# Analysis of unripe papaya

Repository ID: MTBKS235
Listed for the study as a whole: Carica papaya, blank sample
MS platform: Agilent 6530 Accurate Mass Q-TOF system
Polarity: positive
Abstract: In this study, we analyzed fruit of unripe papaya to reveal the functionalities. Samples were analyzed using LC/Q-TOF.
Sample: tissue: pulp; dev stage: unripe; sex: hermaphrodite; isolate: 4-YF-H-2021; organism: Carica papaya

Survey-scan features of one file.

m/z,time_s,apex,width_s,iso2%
228.159,194,2.6e4,6,-
121.051,194,5.7e3,1,-
184.060,196,6.4e3,4,-
127.071,205,6.5e3,27,-
272.183,217,7.8e3,9,-
270.131,225,1.3e4,10,-
228.157,260,4.4e3,12,-
145.048,267,5.0e3,10,-
328.136,278,1.6e4,37,-
310.126,278,4.5e3,25,-
115.038,283,7.0e3,8,-
272.183,287,1.5e4,16,-
120.080,321,1.8e4,12,-
166.085,321,5.4e4,12,-
220.116,383,4.7e3,16,-
922.010,384,5.6e4,1,-
121.051,384,8.1e3,1,-
158.964,390,6.6e3,272,-
127.071,411,7.7e3,452,-
125.985,466,4.0e3,420,-
158.964,486,6.8e3,118,-
370.231,541,4.3e3,31,-
432.024,541,7.2e3,21,-
330.098,542,1.1e4,17,-
168.047,542,4.0e4,19,-
169.050,544,4.5e3,18,-
158.964,577,6.1e3,13,-
158.964,606,6.7e3,56,-
84.960,628,4.0e3,713,-
158.966,637,5.6e3,2,-
158.966,642,6.3e3,2,-
168.050,653,4.1e3,28,-
151.034,672,6.3e3,555,-
141.958,674,1.3e4,647,-
168.051,674,4.2e3,2,-
127.025,674,7.3e3,681,-
168.049,677,4.0e3,37,-
110.008,678,1.2e4,1048,-
125.986,679,4.2e3,117,-
158.965,686,7.4e3,133,-
127.072,695,8.3e3,290,-
168.050,719,3.9e3,30,-
127.023,729,5.8e3,2,-
158.965,774,5.1e3,5,-
158.966,784,4.9e3,2,-
125.986,784,4.2e3,75,-
151.035,784,5.2e3,34,-
158.964,786,5.9e3,61,-
151.036,787,4.6e3,3,-
419.246,808,4.7e3,26,-
418.243,809,1.9e4,26,-
298.096,815,3.4e4,8,-
299.098,816,6.3e3,5,-
205.096,825,1.9e4,7,-
188.070,825,1.0e4,8,-
418.241,834,1.4e4,8,-
418.246,837,1.3e4,2,-
418.246,839,1.4e4,3,-
125.986,845,4.0e3,46,-
158.964,856,5.1e3,31,-
418.243,860,6.7e4,8,4
418.243,870,1.6e4,12,-
155.154,871,4.1e3,7,-
158.964,873,4.5e3,56,-
385.230,880,4.3e3,7,-
385.235,881,4.6e3,5,-
418.244,882,1.1e4,9,-
151.035,883,5.1e3,109,-
412.278,893,7.6e3,3,-
412.281,894,6.9e3,6,-
130.159,910,1.5e4,6,-
141.958,920,6.6e3,127,-
272.185,921,1.5e4,4,-
168.048,925,4.4e3,8,-
666.292,928,5.6e3,4,-
127.024,929,4.8e3,316,-
158.965,934,4.1e3,6,-
152.068,935,4.0e3,6,-
158.963,946,3.9e3,26,-
238.179,949,1.0e4,7,-
256.189,950,1.0e6,7,2
388.252,968,6.6e3,7,-
372.199,972,5.0e3,6,-
151.035,976,4.9e3,98,-
256.193,978,2.9e4,2,-
432.283,990,5.8e3,2,-
136.075,991,7.8e3,6,-
432.278,992,7.1e3,5,-
127.073,1012,7.2e3,3,-
476.304,1013,5.1e3,5,-
476.311,1013,5.3e3,2,-
125.986,1014,3.9e3,93,-
258.205,1026,7.0e3,4,-
247.184,1043,5.7e3,5,-
475.352,1048,1.0e4,5,-
238.681,1048,5.3e3,5,-
238.180,1049,1.8e4,3,-
127.072,1069,9.2e3,286,-
151.035,1080,5.0e3,67,-
374.144,1081,2.8e4,4,-
270.205,1096,2.0e4,5,-
183.184,1096,1.4e4,5,-
251.185,1111,4.6e3,12,-
354.176,1112,6.1e3,5,-
399.140,1118,5.1e3,4,-
457.121,1118,1.2e4,4,15
457.118,1118,1.2e4,2,15
125.986,1124,4.3e3,73,-
182.190,1129,1.6e4,10,-
403.260,1141,5.2e3,5,-
151.035,1153,5.1e3,150,-
149.045,1155,4.4e3,12,-
149.044,1156,5.2e3,112,-
164.135,1177,9.9e3,17,-
101.096,1177,4.7e3,19,-
107.070,1178,2.3e4,19,-
180.158,1178,5.8e3,19,-
163.132,1179,1.0e5,19,-
89.060,1179,1.0e4,18,-
241.204,1188,4.5e3,3,-
207.158,1208,6.9e3,9,-
141.956,1215,4.4e3,2,-
151.023,1240,4.2e3,1,-
127.022,1244,3.9e3,2,-
163.132,1245,6.6e3,82,-
171.148,1261,6.6e3,14,-
186.221,1264,1.1e4,8,-
141.958,1271,5.1e3,304,-
163.134,1273,5.3e3,2,-
110.008,1276,8.5e3,330,-
125.986,1299,4.3e3,325,-
188.200,1322,8.1e3,5,-
143.070,1324,4.1e3,15,-
175.096,1328,4.4e3,13,-
127.023,1341,4.6e3,329,-
127.072,1365,8.6e3,213,-
244.189,1374,1.0e4,5,-
226.178,1374,6.4e3,6,-
226.181,1375,6.5e3,2,-
191.162,1411,1.3e4,7,-
59.050,1411,4.8e3,7,-
115.111,1411,4.2e3,6,-
239.127,1414,6.3e3,8,-
115.075,1424,4.7e3,6,-
221.136,1424,4.3e3,6,-
163.074,1443,7.8e4,13,-
164.077,1444,8.4e3,14,-
163.074,1457,2.0e5,7,1
261.108,1457,5.8e4,10,-
239.126,1458,2.6e5,7,2
59.050,1458,2.4e4,7,-
270.168,1458,9.3e3,11,-
117.090,1458,2.9e4,7,-
123.043,1458,4.5e3,6,-
277.081,1459,1.2e4,10,-
206.145,1465,4.3e3,6,-
87.044,1465,1.5e4,6,-
222.168,1465,7.9e3,7,-
205.141,1466,3.5e4,7,-
274.272,1487,1.4e4,4,-
228.194,1488,3.3e4,16,-
192.136,1493,4.8e3,5,-
230.245,1495,3.9e3,5,-
237.110,1499,6.2e3,5,-
261.110,1506,5.0e3,8,-
922.010,1507,3.9e4,1,3
121.051,1507,4.6e3,1,-
261.109,1511,5.1e3,16,-
922.010,1513,1.9e4,1,4
223.063,1520,4.1e3,7,-
158.154,1521,1.9e4,6,-
254.140,1521,4.6e3,5,-
237.112,1522,2.0e4,7,-
115.075,1522,1.2e4,7,-
272.258,1522,4.2e3,5,-
249.203,1528,6.7e3,9,-
261.108,1530,4.7e3,18,-
219.185,1533,1.2e4,6,-
239.126,1535,8.9e3,43,-
151.034,1538,4.9e3,326,-
922.010,1543,2.7e4,1,-
121.051,1544,7.3e3,1,-
261.107,1546,3.9e3,3,-
261.108,1549,4.1e3,17,-
214.251,1565,4.9e3,7,-
513.242,1566,8.8e3,7,-
409.159,1566,1.4e4,6,-
418.219,1566,4.5e4,7,5
425.133,1566,2.2e4,7,-
432.231,1566,5.1e3,7,-
281.099,1566,4.3e3,7,-
121.064,1567,8.0e3,6,-
369.167,1567,4.3e3,6,-
387.178,1567,3.0e5,6,-
404.204,1567,3.1e5,6,4
445.230,1567,2.2e4,6,-
267.121,1567,1.3e4,6,-
431.213,1567,5.8e3,7,-
105.069,1568,6.8e3,6,-
446.234,1568,6.5e3,6,-
